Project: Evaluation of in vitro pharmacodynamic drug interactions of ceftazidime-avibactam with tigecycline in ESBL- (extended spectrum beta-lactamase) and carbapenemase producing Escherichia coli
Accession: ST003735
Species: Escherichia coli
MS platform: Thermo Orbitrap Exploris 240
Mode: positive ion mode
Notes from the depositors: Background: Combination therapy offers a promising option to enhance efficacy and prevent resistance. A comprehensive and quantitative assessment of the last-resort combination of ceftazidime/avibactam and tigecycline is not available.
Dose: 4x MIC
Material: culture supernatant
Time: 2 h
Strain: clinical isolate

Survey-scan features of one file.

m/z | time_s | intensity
230.1497 | 491 | 3.4e6
249.0901 | 491 | 2.0e6
336.1585 | 491 | 1.8e6
320.1813 | 491 | 1.4e6
213.0868 | 491 | 1.2e6
169.0970 | 491 | 1.2e6
148.0603 | 491 | 1.1e6
531.2765 | 491 | 1.1e6
462.1978 | 491 | 1.1e6
245.0766 | 491 | 1.1e6
521.2811 | 491 | 1.0e6
239.1388 | 491 | 1.0e6
582.2871 | 491 | 9.3e5
447.2443 | 491 | 9.2e5
527.2816 | 491 | 9.1e5
197.1283 | 491 | 8.9e5
171.0763 | 491 | 7.0e5
102.0548 | 491 | 6.5e5
262.1415 | 491 | 6.1e5
401.2867 | 492 | 2.6e6
211.1068 | 492 | 9.8e5
435.2710 | 492 | 9.2e5
387.2711 | 492 | 8.5e5
241.1157 | 492 | 8.4e5
275.1385 | 492 | 6.2e5
233.0869 | 493 | 9.3e5
363.0667 | 493 | 6.9e5
279.1311 | 494 | 1.4e6
252.9669 | 494 | 1.3e6
242.0009 | 494 | 1.1e6
265.1156 | 494 | 1.0e6
546.8302 | 495 | 2.6e6
614.8174 | 495 | 2.4e6
309.9882 | 495 | 2.4e6
682.8045 | 495 | 1.7e6
750.7917 | 495 | 1.3e6
818.7790 | 495 | 8.9e5
377.9757 | 495 | 7.5e5
445.9629 | 495 | 6.8e5
886.7664 | 495 | 6.0e5
